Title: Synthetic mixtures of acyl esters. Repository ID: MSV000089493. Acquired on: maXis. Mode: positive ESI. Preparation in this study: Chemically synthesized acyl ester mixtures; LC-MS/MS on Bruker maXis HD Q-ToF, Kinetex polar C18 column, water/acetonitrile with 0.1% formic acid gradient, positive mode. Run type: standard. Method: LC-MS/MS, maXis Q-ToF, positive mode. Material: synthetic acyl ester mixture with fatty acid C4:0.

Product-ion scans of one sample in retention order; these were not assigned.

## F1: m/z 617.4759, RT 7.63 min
617.4774 88
615.1321 36
540.0038 100
529.4270 42
477.9986 44
338.2392 26
337.2397 77
324.2250 33
323.2190 83
301.0583 27
167.1442 33
149.1327 24

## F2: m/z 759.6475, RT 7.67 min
759.6459 100
757.6172 3
757.5675 1
644.5650 4
643.5605 9
435.3424 2
422.3344 6
421.3265 14
397.3142 9
371.2916 4
361.3063 1
337.2522 2
263.2435 1
251.1251 2
245.1579 1

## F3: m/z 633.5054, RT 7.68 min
633.5056 100
631.5190 16
549.4567 6
546.4559 3
545.4547 6
505.3855 2
503.3878 1
421.3300 3
319.2607 2
309.2035 3
181.0852 2

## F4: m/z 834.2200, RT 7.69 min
831.6586 3
475.0018 3
446.1212 6
445.1204 8
431.0902 6
430.0918 10
429.0878 20
373.0978 9
372.1024 15
371.1013 41
361.0265 6
360.0280 10
359.0276 24
358.0663 4
357.0684 20
356.0705 37
355.0695 100
341.0169 9
301.0601 8
300.0627 14
299.0623 48
298.0811 4
297.0819 12
287.0072 4
286.0108 6
285.0095 16
283.0477 4
282.0507 5
281.0516 19
267.0004 6
225.0447 15
224.0656 8
223.0641 32
207.0332 3
167.0572 5
149.0442 5

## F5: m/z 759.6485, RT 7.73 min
759.6452 100
757.6205 5
757.3757 1
663.4473 1
644.5669 7
643.5554 7
607.3966 2
551.3393 2
435.3526 2
422.3345 4
421.3274 19
371.2958 2
361.3080 2
358.2841 2
357.2763 3
305.2433 1
263.2350 5
245.2262 4
151.1177 1
149.1333 2

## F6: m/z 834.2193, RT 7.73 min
834.2172 3
446.1247 5
445.1188 10
431.0865 5
430.0880 8
429.0888 20
415.0410 3
374.0889 3
373.0971 6
372.1041 12
371.1016 30
361.0273 6
360.0300 7
359.0290 27
358.0680 4
357.0695 18
356.0711 32
355.0700 100
342.0172 3
341.0186 8
301.0602 6
300.0628 10
299.0629 42
298.0815 3
297.0825 11
286.0091 3
285.0099 18
282.0522 5
281.0512 16
266.9999 8
226.0443 3
225.0434 14
224.0638 8
223.0644 40
207.0319 4
149.0436 3

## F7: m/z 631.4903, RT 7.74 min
631.4915 100
544.4463 12
543.4398 31
529.4243 6
391.2758 4
379.2878 26
366.2637 8
365.2677 34
309.2048 27
296.1976 4
295.1904 13
235.1316 4
211.0980 4

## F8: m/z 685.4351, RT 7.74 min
685.4357 100

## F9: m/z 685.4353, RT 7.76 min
685.4353 100

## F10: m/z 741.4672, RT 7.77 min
739.5674 3
738.4934 1
666.4665 1
665.4636 5
664.4575 28
663.4535 61
610.4023 1
609.3941 8
608.3932 37
607.3904 95
554.3351 1
553.3347 7
552.3321 36
551.3280 100
497.2698 5
496.2697 26
495.2664 86
440.2083 5
439.2029 15
383.1414 2
266.2566 1

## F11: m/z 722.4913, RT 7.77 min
720.5511 1
719.5400 2
686.4398 19
685.4340 100
666.4609 1
665.4586 9
664.4579 27
663.4537 62
609.3990 8
608.3934 32
607.3906 88
554.3336 1
553.3364 8
552.3321 31
551.3281 94
497.2759 4
496.2692 30
495.2657 87
441.2150 1
440.2081 5
439.2023 16
384.1412 1
383.1360 2

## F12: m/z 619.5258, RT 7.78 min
619.5229 100
617.5186 10
617.4613 8
617.4072 7
558.0232 8
540.0075 20
530.4550 5
503.4427 3
477.9893 9
413.9835 3
393.9655 7
349.2943 3
324.2600 4
323.2573 23
321.2584 6
308.3050 4
295.1858 9
263.2368 8
261.2216 5
245.2305 13
241.2202 4
223.2045 12
205.1922 5
181.1595 4
165.1635 5
147.1187 5

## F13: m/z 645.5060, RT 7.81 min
645.5067 100
643.5264 1
558.4533 1
557.4552 4
451.3439 1
353.2591 1
352.2534 8
351.2508 44
342.2887 1
330.2740 1
323.2727 1
317.2423 1

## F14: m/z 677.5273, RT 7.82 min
675.6401 100
675.5151 5
675.4004 2
674.5511 3
674.4000 2
590.4388 2
589.4472 3
521.3777 4
508.3643 6
507.3618 11
495.2734 3
494.3532 5
493.3530 14
480.3293 3
479.3391 7
439.4536 5
438.4498 42
437.4472 87
422.4283 7
421.4220 20
420.4190 64
365.2593 4
364.2541 14
363.2498 59
337.2360 5
329.3047 2
328.3030 13
327.3011 72
312.2809 4
311.2787 14
310.2753 63
309.2900 87
203.1781 2

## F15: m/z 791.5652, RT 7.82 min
791.5646 100
789.6635 5
662.4661 5
661.4691 10
621.4369 5
506.3514 8
505.3517 27
466.3254 6
465.3219 15
349.2336 9
309.2042 7

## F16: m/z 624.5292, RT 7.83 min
622.5017 4
622.4442 4
622.0280 100
621.4971 11
621.4300 6
558.0199 5
540.0044 17
477.9870 2
455.9900 3
393.9644 3
359.2158 4
338.3450 7
325.3296 2
325.1608 3
324.3277 10
296.1883 3
295.1902 2
283.2700 3
282.2774 8
268.2605 4
263.2374 6
245.2270 6
195.1744 3
195.1042 2
181.0847 3
165.1296 2
163.1488 3
147.1153 3

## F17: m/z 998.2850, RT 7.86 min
996.1915 3
503.1093 8
447.1210 4
446.1205 9
445.1204 18
431.0869 9
430.0912 16
429.0896 35
415.0367 5
373.0966 11
372.1027 14
371.1016 45
361.0260 6
360.0310 12
359.0282 36
358.0699 6
357.0686 16
356.0709 28
355.0709 100
342.0168 4
341.0175 11
301.0595 3
300.0638 9
299.0627 33
297.0837 7
286.0096 3
285.0089 14
281.0503 14
267.0012 4
239.0959 5
225.0460 5
224.0672 5
223.0632 14
221.0837 3
167.0549 6
149.0450 6

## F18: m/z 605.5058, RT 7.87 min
605.5103 100
603.4941 3
603.4085 4
351.2556 2
339.2361 2
337.2365 8
323.2647 3

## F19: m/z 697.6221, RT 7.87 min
697.6218 100
695.5415 11
695.4699 2
694.4802 5
411.2694 3
255.2289 2
251.2319 1
237.1104 2

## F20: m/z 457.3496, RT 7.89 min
457.3517 100
455.3280 6
301.1010 4

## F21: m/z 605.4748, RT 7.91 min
605.4742 100
603.5049 1
603.4529 2
516.4656 1
515.4665 1
463.3721 1
450.3578 1
449.3640 1
355.0722 1
351.2546 1
338.2395 2
337.2351 10
285.2786 1
283.2722 1
265.2526 1
247.2385 1

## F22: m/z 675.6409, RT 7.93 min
675.6405 78
673.5410 34
606.4989 30
605.4664 61
589.4398 66
549.4133 30
451.3083 76
438.4486 40
437.4447 100
423.3194 24
421.4243 57
420.4202 66
363.2496 52
358.3102 48
329.1511 42
328.3093 32
327.2993 99
310.2756 72
309.2921 95
308.2921 43

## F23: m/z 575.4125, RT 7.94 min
575.4140 100
573.4187 3
449.3590 9
151.0731 4

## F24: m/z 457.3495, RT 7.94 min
457.3485 100

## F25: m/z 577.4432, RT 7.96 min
577.4434 100
575.4140 19
450.3600 2
449.3596 6
310.3098 1
151.0736 2

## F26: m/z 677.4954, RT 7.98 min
677.4937 100
675.6432 8
619.4911 9
590.4308 4
589.4444 7
451.3036 5
438.4433 6
437.4395 5
423.3144 6
420.4167 5
395.2404 7
309.2937 7
193.0880 4

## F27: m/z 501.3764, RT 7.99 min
501.3771 100
235.1405 4

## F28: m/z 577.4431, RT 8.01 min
577.4441 100
575.4132 75
575.3209 2
305.1373 2
279.1562 2
237.1127 2
235.1387 2
163.0732 3

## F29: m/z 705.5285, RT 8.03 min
705.5284 100
703.5808 72
702.5399 4
619.4807 3
617.4724 6
616.5074 3
615.4907 3
477.3876 4
475.3740 3
451.3088 3
437.2910 3
423.2753 3
419.3119 3
415.2023 2
391.2795 4
351.2471 3
311.2941 3

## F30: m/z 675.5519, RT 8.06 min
675.5521 100
673.5435 1
589.5082 2
588.5047 9
587.5006 20
507.4021 1
503.4080 1
493.3824 1
489.3889 1
475.3725 1
461.3594 1
451.3390 1
447.3461 2
409.2933 1
405.2957 1
395.2800 1
394.3009 8
393.2970 32
391.2813 1
306.2485 1
305.2445 4

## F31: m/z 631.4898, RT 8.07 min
631.4865 100
546.4532 16
545.4559 41
544.4692 22
532.4449 13
531.4395 33
517.4171 7
503.4126 8
407.3131 8
347.2946 11
338.2365 14
337.2370 50
317.2449 17
310.2058 11
309.2017 45
295.1870 35
267.1896 9
255.1193 11

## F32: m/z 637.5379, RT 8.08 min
635.5119 40
635.4158 20
634.5079 100
634.4460 19
546.4556 33
545.4509 6
532.4368 5
329.1534 4
321.3158 5
310.3076 7
310.2053 4
309.2018 12
296.1924 7
295.1917 11
268.2672 5
263.2343 4
256.2304 4
255.2342 6
211.0911 4
179.0675 4

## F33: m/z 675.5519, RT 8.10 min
675.5518 100
673.5380 4
673.3702 1
672.5569 1
589.5093 2
588.5043 9
587.4991 20
586.5235 1
571.4677 1
507.3915 1
503.4073 1
493.3798 2
490.3914 1
489.3916 1
479.3692 1
475.3732 1
466.3622 1
465.3573 1
461.3542 1
448.3503 1
447.3441 1
410.2831 1
409.2933 1
406.3004 1
405.2970 2
395.2793 3
394.3003 11
393.2969 44
391.2782 1
352.3479 1
329.1607 1
305.2460 5
304.2649 1
283.2674 1
211.1314 2
195.0962 1

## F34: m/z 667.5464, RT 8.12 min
667.5453 100
665.5217 13
665.4716 6
664.4665 15
355.0709 5
343.1763 2
264.2408 3
263.2386 3
246.2328 4
237.1106 2
209.1167 3
167.1407 2
166.1668 3
163.1484 3

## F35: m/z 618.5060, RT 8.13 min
618.5015 100
615.5303 12
577.4406 23
558.0161 20
540.0115 29
477.9905 11
449.3596 13
365.2670 15
351.2444 10
305.2636 11
304.2597 21
282.2843 24

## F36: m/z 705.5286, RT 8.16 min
705.5285 78
703.5848 100
618.4777 3
617.4741 12
563.4259 1
549.4097 2
536.4048 2
535.3925 2
521.3814 2
478.3927 1
477.3919 8
475.3724 3
461.3593 3
448.3562 1
447.3440 3
437.2970 1
433.3228 1
423.2691 2
405.3008 1
379.2773 1
365.2695 1
363.2523 4
349.2355 5
295.1844 1
281.1691 1
253.1400 1

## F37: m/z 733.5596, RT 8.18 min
733.5583 100
731.6459 5
731.5753 11
730.6295 3
730.5586 8
647.5126 3
646.5070 4
645.5045 15
549.4086 3
489.3796 3
447.3445 2
433.3374 4
365.2672 3
363.2507 5
351.2555 2
309.2075 2

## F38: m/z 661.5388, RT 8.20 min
661.5377 100
659.5222 26
658.5651 2
578.4960 2
577.4776 6
573.4805 4
544.4545 1
533.4275 1
516.4044 1
515.4178 2
461.3569 1
407.3116 2
405.2958 1
381.2892 3
380.2853 17
379.2825 60
337.2332 3
323.2244 2
305.2502 1

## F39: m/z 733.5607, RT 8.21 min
733.5610 100
731.6280 2
731.5761 5
731.5254 1
730.6341 2
730.5677 1
646.5096 1
645.5057 4
563.4262 1
549.4152 3
535.3997 5
523.3920 1
521.3801 4
507.3694 2
489.3897 1
480.3430 1
479.3438 1
465.3180 1
447.3379 1
411.3316 1
409.2997 1
406.3004 3
405.2977 5
397.3103 2
392.2887 1
391.2859 5
365.2664 3
363.2472 1
351.2536 6
295.1816 1
265.2523 1

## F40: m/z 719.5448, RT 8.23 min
719.5444 100
717.5760 10
632.4870 3
631.4884 7
617.4723 3
549.4202 3
535.3915 5
522.3765 2
521.3846 3
507.3823 3
465.3166 2
405.2983 9
366.2723 3
365.2674 4
337.1567 3
281.1747 3
